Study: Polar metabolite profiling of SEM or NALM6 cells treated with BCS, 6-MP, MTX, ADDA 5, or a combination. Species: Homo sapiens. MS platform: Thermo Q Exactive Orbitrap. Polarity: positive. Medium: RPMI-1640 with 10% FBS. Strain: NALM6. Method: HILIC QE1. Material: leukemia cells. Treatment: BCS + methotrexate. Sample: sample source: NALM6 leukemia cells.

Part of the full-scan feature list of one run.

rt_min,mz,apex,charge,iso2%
2.83,100.063,2.8e6,-,-
2.83,81.045,2.0e6,-,-
2.83,85.039,1.7e6,-,-
2.83,225.086,1.6e6,1,-
2.83,140.082,1.2e6,-,-
2.83,199.107,1.2e6,-,-
2.83,153.077,9.9e5,-,-
2.86,268.129,1.3e6,-,-
2.89,95.060,2.3e6,-,-
2.91,111.055,5.7e6,1,-
2.91,256.092,3.1e6,-,-
2.91,470.032,2.6e6,-,-
2.91,418.070,1.2e6,1,-
2.91,341.043,1.1e6,-,-
2.94,155.081,4.6e7,1,-
2.94,79.021,2.8e7,-,-
2.94,296.131,2.8e6,-,-
2.94,243.097,2.1e6,-,-
2.94,211.071,1.7e6,-,-
2.94,355.063,1.3e6,-,-
2.94,285.094,1.3e6,-,-
2.94,227.102,1.2e6,-,-
2.94,327.118,1.1e6,-,-
2.94,443.092,1.0e6,1,-
2.97,118.086,2.8e6,-,-
2.97,158.154,2.1e6,-,-
2.99,186.076,7.0e6,1,-
2.99,232.081,3.7e6,1,-
2.99,445.108,3.0e6,-,-
2.99,297.107,2.0e6,1,-
2.99,479.944,1.6e6,-,-
2.99,478.952,1.6e6,-,-
2.99,257.112,1.2e6,-,-
2.99,234.133,1.0e6,-,-
2.99,212.102,1.0e6,-,-
3.02,79.021,8.0e7,1,6
3.02,325.102,3.3e6,1,-
3.02,157.035,1.1e6,-,-
3.02,171.112,1.0e6,-,-
3.05,228.097,1.3e6,-,-
3.07,79.021,8.8e7,1,5
3.07,313.102,9.2e6,1,-
3.07,279.058,9.1e6,1,-
3.07,466.907,7.1e6,1,18
3.07,123.055,6.8e6,1,-
3.07,269.099,6.6e6,-,-
3.07,102.055,3.5e6,-,-
3.07,141.065,3.0e6,-,-
3.07,214.070,2.9e6,-,-
3.07,382.070,2.4e6,1,-
3.07,212.095,1.9e6,-,-
3.07,482.905,1.7e6,1,-
3.07,353.116,1.6e6,-,-
3.07,271.092,1.4e6,-,-
3.07,240.080,1.4e6,-,-
3.07,474.009,1.2e6,-,-
3.07,491.104,1.2e6,1,-
3.07,377.166,1.2e6,-,-
3.10,124.087,8.3e7,1,-
3.10,450.933,1.5e7,1,12
3.10,477.949,9.4e6,-,-
3.10,335.105,5.9e6,1,6
3.10,373.123,3.6e6,1,-
3.10,873.921,2.5e6,1,-
3.10,878.877,2.0e6,1,30
3.10,81.045,9.6e5,-,-
3.13,79.021,3.4e7,-,-
3.13,149.071,1.7e7,-,-
3.13,846.904,1.6e6,1,35
3.15,257.076,1.7e8,1,1
3.15,185.092,1.7e8,-,-
3.15,213.086,1.3e7,1,-
3.15,195.076,8.7e6,1,-
3.15,83.060,4.2e6,-,-
3.15,410.940,2.5e6,1,-
3.15,165.066,2.5e6,-,-
3.15,168.065,2.4e6,1,-
3.15,220.117,2.3e6,-,-
3.15,269.112,1.9e6,-,-
3.15,246.060,1.1e6,-,-
3.15,232.154,1.1e6,-,-
3.15,258.073,1.0e6,-,-
3.18,98.071,6.6e6,-,-
3.18,448.976,2.4e6,-,-
3.18,177.066,2.0e6,1,-
3.18,257.065,1.3e6,-,-
3.23,139.086,1.8e6,-,-
3.23,207.073,1.3e6,-,-
3.23,193.077,1.0e6,-,-
3.26,185.100,2.7e6,-,-
3.28,185.092,4.3e8,1,-
3.28,445.977,1.2e8,1,12
3.28,167.081,5.4e7,1,-
3.28,149.071,3.5e7,1,-
3.28,438.060,5.6e6,1,4
3.28,814.932,5.4e6,1,21
3.28,121.076,3.7e6,1,-
3.28,120.068,3.4e6,1,-
3.28,186.089,2.4e6,-,-
3.28,380.167,1.4e6,1,-
3.28,169.060,1.2e6,-,-
3.28,201.087,1.2e6,-,-
3.31,185.085,2.7e6,-,-
3.31,140.070,1.6e6,-,-
3.31,185.103,1.1e6,-,-
3.31,126.055,1.0e6,-,-
3.34,241.027,1.7e6,-,-
3.36,124.082,1.2e6,-,-
3.39,124.087,2.1e8,-,-
3.39,123.079,3.5e6,-,-
3.39,125.084,2.0e6,-,-
3.39,139.074,1.0e6,-,-
3.42,359.108,9.1e6,1,3
3.42,170.081,5.0e6,1,6
3.42,418.961,4.9e6,1,-
3.42,202.071,2.7e6,1,-
3.42,142.050,1.7e6,-,-
3.42,434.934,1.0e6,-,-
3.44,184.060,1.4e6,-,-
3.47,166.097,6.3e7,1,-
3.47,98.071,2.6e7,1,-
3.47,171.076,4.2e6,1,-
3.47,190.097,3.7e6,1,-
3.47,260.112,2.7e6,1,-
3.47,196.060,2.1e6,-,-
3.47,341.097,1.6e6,-,-
3.47,332.331,1.2e6,1,-
3.47,156.076,1.0e6,-,-
3.49,113.071,6.0e7,1,-
3.49,215.102,2.7e7,1,1
3.49,95.060,6.1e6,1,-
3.49,253.104,2.2e6,1,-
3.52,414.005,4.9e7,1,8
3.52,343.113,1.7e7,1,3
3.52,809.977,6.2e6,1,23
3.52,143.081,6.0e6,-,-
3.52,174.076,4.9e6,1,-
3.52,127.086,2.1e6,-,-
3.52,285.053,9.7e5,-,-
3.55,180.086,2.9e6,-,-
3.55,304.299,2.6e6,1,-
3.60,125.090,2.6e7,-,-
3.60,125.084,4.0e6,1,-
3.60,99.079,2.8e6,-,-
3.60,124.091,1.9e6,-,-
3.60,284.069,1.6e6,-,-
3.60,124.093,1.2e6,-,-
3.63,100.063,2.1e6,-,-
3.63,140.082,1.1e6,-,-
3.65,124.082,1.9e6,-,-
3.73,232.081,2.0e7,1,1
3.73,172.060,2.9e6,1,-
3.73,241.064,1.3e6,-,-
3.76,241.027,5.4e6,1,3
3.76,99.079,2.3e6,-,-
3.76,85.039,1.7e6,-,-
3.79,129.104,2.6e6,-,-
3.81,255.043,7.9e6,1,4
3.81,365.997,1.0e6,-,-
3.84,104.070,2.6e6,1,-
3.89,143.081,7.9e6,1,-
3.92,136.061,1.4e7,1,-
3.92,120.081,6.2e6,1,-
3.92,129.104,4.5e6,-,-
3.92,130.050,1.1e6,-,-
3.94,166.086,8.4e6,1,-
3.94,180.065,5.3e6,-,-
3.94,186.076,1.9e6,-,-
3.94,168.065,1.0e6,1,-
3.97,176.113,1.0e7,-,-
3.97,125.084,2.2e6,-,-
3.97,172.106,1.2e6,-,-
4.02,204.086,4.8e6,1,-
4.05,180.065,5.6e6,1,-
4.05,117.085,4.3e6,1,-
4.08,289.055,3.3e6,1,-
4.08,230.113,1.3e6,1,-
4.13,156.065,1.7e6,1,-
4.18,395.971,6.9e6,1,9
4.18,156.011,1.6e6,-,-
4.26,278.087,1.0e6,1,-
4.26,74.060,9.8e5,-,-
4.29,184.060,1.6e6,1,-
4.32,201.087,1.3e7,1,-
4.32,241.027,3.3e6,1,-
4.37,138.055,1.9e6,-,-
4.37,120.065,1.5e6,-,-
4.40,395.971,2.3e6,-,-
4.42,148.060,7.5e6,1,21
4.45,186.076,3.5e7,1,1
4.45,185.092,1.3e7,1,-
4.45,168.065,1.2e7,1,-
4.45,183.076,4.0e6,1,-
4.45,138.055,3.9e6,1,-
4.45,157.060,2.2e6,1,-
4.45,81.045,1.8e6,-,-
4.45,155.081,1.5e6,1,-
4.45,336.023,1.1e6,-,-
4.45,202.071,9.8e5,1,-
4.48,123.079,2.6e6,-,-
4.48,124.082,1.3e6,-,-
4.53,173.092,1.0e7,1,-
4.61,809.977,4.2e6,1,-
4.63,241.027,3.0e6,-,-
4.63,111.055,2.2e6,1,-
4.69,129.066,1.2e6,-,-
4.74,395.971,3.2e6,1,-
4.74,168.011,2.0e6,-,-
4.74,365.997,1.2e6,-,-
4.79,438.060,1.7e7,1,3
4.79,98.071,1.4e7,1,-
4.79,415.098,7.2e6,1,3
4.79,287.087,3.3e6,1,-
4.79,83.060,2.2e6,1,-
4.79,431.093,1.2e6,1,-
4.79,245.076,1.1e6,-,-
4.79,285.071,1.0e6,-,-
4.85,125.090,1.6e7,-,-
4.85,99.079,2.1e6,1,-
4.85,123.079,2.0e6,-,-
4.85,337.031,1.9e6,1,11
4.85,124.082,1.9e6,-,-
4.85,179.092,1.8e6,1,11
4.87,132.102,2.3e7,1,-
4.87,139.119,9.4e6,-,-
4.87,86.096,7.9e6,1,-
4.87,100.063,4.4e6,-,-
4.87,92.110,2.6e6,-,-
4.87,104.070,2.3e6,-,-
4.87,85.039,2.2e6,-,-
4.87,153.077,1.6e6,1,-
4.87,72.068,1.0e6,-,-
4.90,118.086,6.0e6,1,-
4.90,192.086,1.1e6,-,-
4.98,231.097,3.9e6,1,-
4.98,250.092,3.0e6,1,2
4.98,88.076,1.3e6,-,-
4.98,263.076,1.1e6,1,-
5.01,127.061,4.2e6,-,-
5.01,158.044,1.8e6,1,-
5.09,156.072,6.7e6,-,-
5.09,150.058,5.1e6,1,4
5.09,133.031,9.7e5,-,-
5.11,196.060,6.5e6,1,-
5.11,138.048,2.4e6,-,-
5.11,214.071,2.3e6,1,-
5.11,188.070,2.2e6,1,-
5.11,199.107,1.1e6,-,-
5.14,203.102,1.0e7,-,-
5.14,205.097,1.3e6,1,-
5.17,100.063,5.1e6,1,-
5.17,85.040,3.3e6,-,-
5.17,99.079,3.0e6,-,-
5.17,125.084,2.6e6,-,-
5.17,124.091,1.7e6,1,25
5.17,179.092,1.6e6,1,-
5.17,124.082,1.5e6,-,-
5.17,72.068,1.3e6,-,-
5.17,111.066,1.2e6,-,-
5.17,112.050,1.0e6,-,-
5.19,168.011,2.4e6,-,-
5.19,124.083,1.3e6,-,-
5.19,365.997,1.2e6,-,-
5.25,138.055,1.4e6,1,-
5.30,216.086,2.3e7,1,1
5.30,198.076,1.8e6,-,-
5.38,118.086,1.5e6,-,-
5.41,141.066,2.3e6,-,-
5.49,102.055,6.6e6,1,-
5.49,159.076,1.8e6,1,-
5.49,90.055,1.1e6,-,-
5.51,141.066,3.2e6,1,-
5.51,99.079,2.5e6,-,-
5.70,152.056,1.2e6,-,-
5.83,182.190,1.1e6,1,-
5.86,118.086,4.1e6,1,-
5.86,99.079,2.8e6,-,-
5.86,125.084,2.4e6,-,-
5.86,124.082,1.5e6,-,-
5.86,124.083,1.4e6,-,-
5.89,122.084,1.8e6,-,-
5.91,178.122,1.5e6,1,-
6.02,100.063,4.2e6,1,-
6.02,99.079,4.0e6,1,-
6.02,85.040,2.1e6,-,-
6.08,158.154,2.9e6,-,-
6.10,273.071,1.3e6,-,-
6.13,257.076,7.8e6,1,-
6.13,157.061,4.0e6,1,-
6.13,275.087,4.0e6,1,-
6.13,229.081,3.5e6,-,-
6.13,276.071,3.2e6,1,7
6.13,303.082,2.0e6,1,-
6.13,139.050,1.9e6,1,-
6.13,282.083,1.5e6,-,-
6.16,120.065,8.3e7,1,1
6.16,116.070,6.0e7,1,-
6.16,102.055,7.3e6,1,-
6.16,122.084,6.9e6,-,-
6.16,84.044,2.2e6,-,-
6.16,103.039,1.4e6,-,-
6.16,70.065,9.8e5,-,-
6.24,217.082,1.3e6,1,-
6.26,430.091,2.0e6,1,-
6.26,156.029,1.9e6,-,-
6.26,231.097,1.3e6,1,-
6.26,222.097,1.0e6,1,-
6.29,256.092,2.4e7,1,1
6.29,274.103,4.0e6,1,4
6.29,212.103,2.5e6,1,-
6.29,165.054,1.7e6,1,-
6.29,83.060,1.7e6,-,-
6.29,174.084,1.6e6,-,-
6.29,184.108,1.5e6,1,-
6.32,192.108,7.0e6,-,-
6.32,182.081,6.9e6,1,-
6.34,263.076,8.0e6,1,2
6.34,247.092,3.3e6,-,-
6.34,245.065,3.1e6,1,-
6.34,125.084,2.7e6,-,-
6.34,192.086,2.1e6,1,-
6.34,136.075,1.9e6,1,-
6.34,145.099,1.9e6,-,-
6.34,304.066,1.4e6,1,-
6.37,124.087,2.8e8,1,-
6.37,98.071,2.2e7,1,-
6.37,99.079,3.4e6,-,-
6.37,123.079,1.9e6,-,-
6.37,140.082,1.6e6,-,-
6.37,81.045,1.5e6,-,-
6.40,433.091,3.2e6,1,-
6.42,232.081,5.1e6,1,-
6.42,102.055,3.4e6,-,-
6.48,249.108,3.9e6,1,-
6.48,118.086,3.0e6,-,-
6.48,191.102,1.1e6,-,-
6.50,124.087,1.9e8,-,-
6.50,189.087,4.3e6,1,-
6.50,415.080,3.4e6,1,4
6.50,250.092,3.4e6,-,-
6.50,162.112,2.8e6,-,-
6.50,125.084,2.0e6,-,-
6.50,261.108,1.8e6,1,-
6.50,171.076,1.7e6,1,-
6.50,202.071,1.0e6,-,-
6.50,292.102,1.0e6,1,-
6.53,329.061,2.0e6,1,-
6.53,234.097,9.9e5,1,-
6.61,166.053,4.2e6,1,-
6.61,172.067,1.1e6,-,-
6.61,322.076,1.0e6,1,-
6.72,116.070,5.1e6,-,-
6.72,278.087,1.3e6,1,-
6.72,141.066,1.0e6,-,-
6.72,225.048,1.0e6,-,-
6.80,203.066,3.0e7,1,1
6.80,185.055,1.4e7,1,1
6.80,192.050,6.4e6,1,-
6.80,247.057,2.7e6,1,-
6.80,124.083,1.4e6,-,-
6.82,124.087,2.4e8,-,-
6.82,167.045,6.2e6,1,-
6.82,137.034,4.5e6,-,-
6.82,99.079,3.0e6,-,-
6.82,125.084,2.5e6,-,-
6.82,166.097,2.2e6,-,-
6.82,248.076,1.1e6,1,-
6.85,666.131,9.7e5,1,-
6.88,155.045,3.0e6,1,-
6.88,323.012,1.8e6,1,8
6.88,296.131,1.2e6,-,-
6.96,216.086,1.5e6,-,-
6.96,217.082,1.4e6,1,-
6.98,125.090,1.1e7,-,-
6.98,306.129,1.1e6,1,-
7.09,118.086,2.5e6,-,-
7.09,253.104,1.3e6,1,-
7.09,359.072,1.1e6,-,-
7.23,304.066,9.7e5,1,-
7.33,165.087,6.6e6,1,-
7.33,231.097,1.0e6,1,-
7.42,219.097,4.0e6,1,-
7.42,125.084,1.8e6,-,-
7.44,124.083,1.1e6,-,-
7.47,120.065,8.7e6,-,-
7.47,83.060,1.4e6,-,-
7.50,98.071,1.3e7,-,-
7.50,441.162,6.9e6,1,3
7.50,99.079,2.3e6,1,-
7.50,412.117,2.2e6,1,-
7.52,118.086,3.3e6,-,-
7.52,125.084,1.4e6,-,-
7.55,233.076,5.9e6,1,-
7.55,215.066,1.9e6,1,-
7.63,132.065,3.6e7,1,-
7.63,125.076,2.1e6,-,-
7.68,258.110,2.5e8,1,1
7.68,132.076,1.2e8,1,-
7.68,203.066,2.8e7,1,1
7.68,185.055,6.3e6,1,-
